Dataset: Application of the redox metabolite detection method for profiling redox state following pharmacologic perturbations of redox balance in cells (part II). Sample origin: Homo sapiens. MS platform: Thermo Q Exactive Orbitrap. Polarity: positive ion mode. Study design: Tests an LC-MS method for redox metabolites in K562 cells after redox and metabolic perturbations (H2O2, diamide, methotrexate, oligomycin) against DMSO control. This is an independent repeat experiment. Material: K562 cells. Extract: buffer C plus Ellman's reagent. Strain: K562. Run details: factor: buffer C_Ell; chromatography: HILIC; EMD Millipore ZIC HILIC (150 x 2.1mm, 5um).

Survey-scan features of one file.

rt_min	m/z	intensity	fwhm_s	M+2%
1.67	806.567	2.6e7	13	-
1.67	782.567	2.5e7	15	-
1.67	436.341	2.4e7	9	3
1.67	834.598	2.1e7	13	-
1.67	832.583	1.7e7	13	-
1.67	810.597	1.5e7	17	-
1.67	780.551	9.7e6	13	-
1.67	812.613	8.1e6	17	-
1.67	792.587	7.8e6	13	-
1.67	610.182	7.3e6	11	36
1.67	744.552	7.2e6	19	-
1.67	794.602	6.9e6	17	-
1.67	149.023	6.0e6	11	-
1.67	756.551	5.6e6	15	-
1.67	766.571	5.3e6	15	-
1.67	81.393	4.6e6	15	-
1.67	536.165	3.5e6	11	38
1.67	81.393	3.3e6	9	-
1.67	684.201	3.3e6	11	49
1.67	820.618	2.7e6	17	-
1.67	84.285	2.7e6	15	-
1.67	754.535	2.5e6	13	-
1.67	716.520	2.4e6	17	-
1.67	742.572	2.4e6	17	-
1.67	790.571	2.4e6	13	-
1.67	768.549	2.3e6	17	-
1.67	818.603	2.2e6	15	-
1.67	804.551	2.2e6	13	-
1.67	856.582	2.0e6	13	-
1.67	860.614	1.9e6	11	-
1.67	830.566	1.8e6	11	-
1.67	752.554	1.6e6	17	-
1.67	862.628	1.6e6	15	-
1.67	790.535	1.5e6	11	-
1.67	854.566	1.4e6	15	-
1.67	764.556	1.3e6	11	-
1.67	740.520	1.3e6	19	-
1.67	279.158	1.2e6	11	-
1.67	758.220	1.2e6	11	-
1.67	84.396	1.1e6	15	-
1.70	760.582	3.5e8	21	12
1.70	786.598	1.6e8	19	27
1.70	732.552	1.3e8	17	17
1.70	758.567	8.4e7	17	-
1.70	706.536	2.9e7	19	10
1.70	744.588	1.5e7	21	-
1.70	718.572	1.2e7	21	-
1.70	84.508	1.2e7	17	-
1.70	704.521	1.1e7	17	-
1.70	730.537	1.0e7	15	-
1.70	84.507	9.5e6	9	-
1.70	678.504	6.9e6	15	-
1.70	768.587	6.5e6	17	-
1.70	772.582	6.2e6	17	-
1.70	87.399	5.4e6	13	-
1.70	716.557	4.4e6	19	-
1.70	87.398	4.0e6	13	-
1.70	776.580	3.1e6	13	-
1.70	184.073	2.5e6	21	-
1.70	87.511	2.3e6	19	-
1.70	84.283	1.9e6	17	-
1.70	720.550	1.9e6	19	-
1.70	81.506	1.8e6	19	-
1.70	87.509	1.7e6	19	-
1.70	800.613	1.7e6	28	-
1.70	399.249	1.5e6	13	-
1.70	778.536	1.5e6	13	-
1.70	691.544	1.4e6	19	-
1.70	81.504	1.3e6	17	-
1.70	794.565	1.2e6	17	-
1.70	84.732	1.1e6	19	-
1.74	746.603	2.5e7	23	15
1.74	393.285	1.7e7	13	3
1.74	814.629	1.0e7	21	-
1.74	746.567	9.6e6	21	19
1.74	772.618	5.8e6	21	-
1.74	84.620	5.6e6	17	-
1.74	720.586	4.9e6	21	-
1.74	774.597	4.8e6	21	-
1.74	84.619	4.3e6	15	-
1.74	770.602	4.2e6	19	-
1.74	692.556	4.1e6	17	8
1.74	718.536	4.0e6	21	-
1.74	650.438	3.9e6	15	-
1.74	676.452	1.8e6	13	-
1.74	761.657	1.3e6	19	-
1.74	842.659	1.2e6	26	-
1.74	821.622	1.2e6	17	-
1.77	703.573	2.5e7	23	12
1.77	449.347	1.3e7	15	4
1.77	701.557	7.0e6	17	-
1.77	376.258	5.5e6	13	-
1.77	421.316	5.2e6	15	-
1.77	690.541	2.9e6	23	-
1.77	840.644	1.4e6	21	-
1.77	332.206	1.3e6	11	-
1.77	729.589	1.2e6	19	-
1.77	731.604	1.2e6	36	-
1.77	474.008	1.1e6	8	-
1.81	442.036	1.4e7	11	10
1.81	428.021	3.2e6	11	-
1.81	470.068	3.2e6	13	-
1.81	304.174	2.5e6	13	-
1.81	675.541	1.7e6	15	-
1.81	764.595	1.2e6	23	-
1.81	502.040	1.1e6	8	-
1.85	813.681	2.1e6	45	-
1.85	811.664	1.9e6	34	-
1.85	816.640	1.7e6	36	-
1.85	345.274	1.3e6	13	-
1.88	496.339	1.2e7	17	5
1.88	524.370	6.8e6	19	8
1.88	522.355	6.5e6	15	-
1.88	84.620	3.4e6	17	-
1.88	482.323	1.3e6	17	-
1.92	74.096	3.5e7	8	-
1.92	288.289	1.9e6	19	-
1.92	494.323	1.3e6	17	-
1.95	114.037	6.1e6	6	9
1.95	113.060	3.0e6	11	-
1.95	219.122	2.3e6	8	-
1.95	785.649	1.2e6	36	-
1.99	380.163	3.6e8	11	4
1.99	335.105	3.4e8	11	4
1.99	160.042	2.1e8	8	-
1.99	176.070	8.2e7	11	-
1.99	408.194	2.0e7	13	3
1.99	352.132	9.0e6	11	-
1.99	691.185	5.5e6	8	12
1.99	91.054	2.6e6	11	-
1.99	189.069	1.9e6	11	-
1.99	149.059	1.3e6	19	-
1.99	371.326	1.1e6	17	-
2.02	357.087	8.8e6	11	-
2.02	307.110	3.6e6	11	-
2.02	373.061	2.9e6	8	-
2.02	335.088	1.8e6	8	-
2.02	160.036	1.2e6	8	-
2.09	309.126	2.1e7	9	3
2.09	343.294	4.6e6	15	-
2.09	388.253	1.9e6	9	-
2.13	344.227	2.1e6	11	-
2.16	135.101	1.3e6	9	-
2.20	300.201	2.5e6	9	-
2.20	283.174	1.6e6	9	-
2.24	573.237	9.4e6	9	-
2.24	528.179	7.3e6	6	-
2.24	239.148	6.7e6	9	-
2.24	352.132	2.6e6	9	-
2.24	353.115	2.1e6	6	-
2.24	256.175	1.5e6	6	-
2.24	180.102	1.5e6	9	-
2.24	284.206	1.4e6	6	-
2.24	192.159	1.3e6	6	-
2.24	284.196	1.2e6	34	-
2.27	74.096	2.8e7	11	-
2.27	184.060	1.1e6	11	-
2.34	195.122	1.1e7	13	-
2.34	240.180	1.6e6	15	-
2.42	139.123	1.6e6	22	-
2.45	160.075	1.6e6	13	-
2.56	84.509	1.6e6	22	-
2.60	189.098	2.2e6	11	-
2.63	124.087	4.0e6	15	-
2.63	194.081	3.0e6	15	-
2.63	239.138	1.6e6	15	-
2.63	75.100	1.5e6	32	-
2.67	151.096	9.5e6	11	-
2.67	168.123	2.3e6	13	-
2.67	355.062	1.6e6	15	-
2.67	196.154	1.2e6	9	-
2.70	130.061	1.3e8	6	-
2.70	74.096	3.1e7	32	-
2.70	298.096	2.3e7	15	5
2.74	175.110	5.0e6	15	-
2.74	175.107	2.7e6	9	-
2.74	472.208	1.4e6	11	-
2.74	175.182	1.1e6	11	-
2.78	175.133	1.1e6	9	-
2.81	175.119	1.4e9	15	-
2.81	130.061	2.4e8	13	-
2.81	197.101	3.0e7	11	-
2.81	349.230	2.8e7	13	-
2.81	371.212	2.7e7	11	-
2.81	72.044	2.2e7	13	-
2.81	248.207	2.1e7	19	-
2.81	176.116	2.1e7	15	-
2.81	220.176	2.7e6	19	-
2.81	131.058	2.3e6	17	-
2.81	213.075	1.9e6	11	-
2.85	175.111	6.8e6	15	-
2.85	175.131	2.1e6	13	-
2.92	75.100	1.5e6	9	-
2.99	79.021	3.4e7	11	4
2.99	124.087	4.2e6	6	-
3.06	123.055	5.0e7	11	-
3.06	380.163	1.4e6	39	-
3.10	246.169	1.8e7	17	1
3.10	167.093	3.6e6	13	-
3.10	417.020	1.1e6	13	-
3.10	146.165	1.1e6	26	-
3.13	74.096	2.3e7	9	-
3.13	144.982	1.7e6	17	-
3.17	118.086	1.4e6	37	-
3.21	355.063	2.6e7	15	4
3.21	97.076	6.3e6	11	-
3.31	74.096	2.1e7	15	-
3.31	477.949	4.7e6	32	16
3.39	505.981	1.1e6	32	20
3.46	74.096	1.7e7	9	-
3.49	124.087	4.0e6	24	-
3.53	185.092	2.1e6	19	-
3.56	353.116	1.6e7	30	4
3.56	74.096	1.6e7	9	-
3.56	127.086	1.9e6	15	-
3.56	377.145	1.5e6	21	-
3.60	232.154	1.0e7	19	-
3.60	152.070	8.5e6	13	-
3.60	309.126	1.7e6	28	-
3.64	170.081	8.1e7	13	-
3.64	74.096	1.6e7	9	-
3.64	124.087	4.2e6	9	-
3.71	474.008	5.0e7	23	12
3.71	878.876	5.6e6	19	29
3.74	74.096	1.5e7	21	-
3.74	873.920	2.4e6	21	35
3.78	168.065	4.0e6	13	-
3.78	466.907	3.2e6	23	18
3.78	150.055	1.5e6	13	-
3.78	445.952	1.1e6	28	-
3.85	445.977	1.9e8	30	12
3.85	450.932	1.8e7	21	12
3.85	846.903	2.5e6	11	25
3.85	410.940	1.9e6	30	-
3.88	687.214	2.1e6	77	-
3.95	335.105	6.5e7	36	4
4.10	74.096	9.1e6	8	-
4.17	414.028	1.6e6	11	-
4.20	413.968	1.2e6	13	-
4.24	74.096	9.2e6	17	-
4.24	136.062	4.3e6	6	-
4.34	442.036	1.3e7	40	-
4.34	136.062	9.4e6	11	-
4.34	414.028	3.5e6	11	-
4.34	290.123	1.6e6	23	-
4.45	218.138	4.6e6	17	-
4.52	414.050	1.2e6	13	-
4.55	114.066	3.0e7	15	-
4.59	74.096	6.4e6	11	-
4.59	117.085	5.8e6	13	-
4.59	166.086	2.9e6	6	-
4.63	413.968	2.1e6	21	-
4.66	414.005	7.0e8	42	8
4.66	809.976	1.3e7	40	22
4.66	378.968	6.7e6	40	-
4.66	417.996	1.4e6	40	-
4.66	396.979	1.1e6	40	-
4.70	220.118	2.5e8	21	1
4.70	202.107	6.3e6	19	-
4.70	413.976	5.6e6	40	-
4.70	414.042	2.3e6	40	-
4.70	184.097	2.0e6	21	-
4.70	221.115	1.1e6	13	-
4.73	245.095	6.2e6	13	-
4.73	121.084	4.9e6	6	-
4.73	511.138	1.7e6	19	-
4.77	198.087	2.1e7	8	-
4.77	309.126	1.8e7	11	5
4.77	126.101	1.8e6	6	-
4.80	353.116	1.7e8	13	4
4.80	74.096	7.9e6	17	-
4.80	562.057	6.1e6	15	8
4.80	687.213	4.6e6	15	14
4.80	149.060	3.1e6	13	-
4.80	160.042	2.9e6	15	5
4.80	398.976	2.1e6	11	14
4.80	166.078	1.8e6	6	-
4.80	120.085	1.4e6	11	-
4.80	120.083	1.4e6	11	-
4.80	166.092	1.3e6	8	-
4.80	118.065	1.2e6	13	-
4.80	337.030	1.2e6	34	-
4.80	158.117	1.1e6	15	-
4.84	166.086	2.6e8	11	-
4.84	120.081	1.7e8	13	-
4.84	176.113	1.3e7	13	-
4.84	129.104	5.9e6	11	-
4.84	172.106	4.8e6	13	-
4.84	171.076	3.0e6	13	-
4.84	131.049	1.9e6	13	-
4.84	175.110	1.2e6	13	-
4.87	761.586	1.6e6	49	-
4.87	166.079	1.2e6	13	-
4.91	124.087	3.7e6	17	-
4.94	418.960	2.2e7	36	-
4.94	814.932	8.3e6	36	24
4.94	294.154	2.2e6	23	-
4.94	146.081	1.2e6	15	-
5.09	434.934	2.5e6	43	-
5.09	420.955	1.8e6	36	-
5.09	239.139	1.3e6	146	-
5.12	124.087	3.7e6	28	-
5.19	86.096	3.0e6	6	-
5.19	141.066	2.0e6	23	-
5.19	112.050	1.7e6	17	-
5.26	142.062	1.5e6	17	-
5.30	132.102	1.5e8	9	-
5.30	528.074	2.3e6	15	9
5.33	209.092	5.7e6	15	-
5.33	836.913	1.8e6	28	23
5.37	86.096	5.9e7	9	-
5.37	139.119	4.1e6	11	-
5.37	171.113	3.5e6	112	-
5.37	132.097	2.3e6	11	-
5.37	118.086	2.1e6	45	-
5.37	192.065	1.8e6	15	-
5.37	132.096	1.5e6	13	-
5.41	74.096	8.8e6	49	-
5.41	370.233	1.2e6	17	-
5.41	144.102	1.1e6	15	-
5.48	86.096	4.9e7	9	-
5.51	259.103	1.3e6	17	-
5.58	204.115	1.3e6	15	-
5.62	204.123	1.6e8	17	1
5.69	162.076	3.9e6	17	-
5.69	300.120	1.4e6	17	-
5.76	132.102	1.7e8	9	-
5.76	86.096	6.1e7	9	-
5.76	139.119	2.7e6	9	-
5.76	130.086	1.5e6	13	9
5.80	127.061	3.7e6	17	-
5.80	112.050	2.1e6	13	-
5.80	146.165	2.0e6	21	-
5.87	86.096	5.4e7	11	-
5.91	118.086	2.3e8	15	1
5.91	119.089	1.3e7	15	-
5.91	235.165	4.0e6	13	-
5.94	74.096	7.3e6	17	-
5.94	130.159	2.3e6	92	-
5.94	118.082	1.2e6	13	-
5.98	133.032	4.0e6	6	-
5.98	248.149	1.5e6	19	-
5.98	118.091	1.4e6	13	85
6.05	130.050	1.3e6	13	-
6.09	133.072	3.0e6	13	-
6.12	150.058	6.3e7	13	5
6.12	155.054	9.9e6	13	-
6.16	188.070	3.5e7	19	1
6.16	205.097	3.4e7	19	-
6.16	133.032	1.2e7	17	4
6.16	156.072	3.2e6	20	-
6.16	104.053	3.0e6	19	5
6.16	409.186	1.4e6	17	-
6.16	199.107	1.4e6	19	-
6.16	146.060	1.1e6	19	-
6.19	227.079	3.9e6	17	-
6.19	216.134	1.7e6	20	-
6.27	687.214	1.9e6	22	12
6.27	282.119	1.1e6	17	-
6.30	130.050	6.3e6	13	-
6.34	335.105	9.5e6	15	4
6.37	219.097	3.9e6	11	-
6.37	241.079	3.2e6	11	-
6.41	150.058	2.4e7	6	-
6.41	280.138	2.2e6	11	-
6.45	130.050	7.4e7	9	1
6.45	388.987	8.7e6	9	-
6.45	367.005	7.9e6	11	9
6.45	259.092	5.6e6	9	-
6.45	653.103	4.4e6	9	15
6.45	84.044	3.3e6	9	-
6.45	141.066	2.2e6	9	-
6.45	404.960	1.5e6	9	-
6.45	348.994	1.3e6	11	-
6.45	211.069	1.2e6	6	-
6.48	189.087	1.2e6	11	-
6.52	204.134	3.6e6	17	-
6.59	139.050	4.2e6	11	-
6.59	205.118	2.0e6	13	-
6.63	228.098	2.5e6	13	-
6.66	74.096	5.6e6	9	-
6.66	152.057	1.3e6	11	-
6.70	227.086	3.8e6	17	-
6.74	148.097	2.1e6	15	-
6.77	74.096	5.5e6	33	-
6.77	104.071	2.3e6	13	-
6.77	165.066	1.4e6	13	-
6.84	72.081	4.4e6	7	-
6.88	124.087	3.2e6	82	-
6.88	182.048	1.6e6	13	5
6.92	170.092	1.2e7	13	-
6.92	282.083	1.7e6	15	-
6.95	118.086	6.1e7	13	-
6.95	72.081	1.2e7	9	-
6.95	119.090	3.6e6	13	-
6.95	124.100	1.7e6	13	-
7.10	156.102	1.7e6	13	-
7.17	203.139	2.1e6	11	-
7.21	116.070	7.2e8	9	1
7.21	138.052	5.4e6	11	-
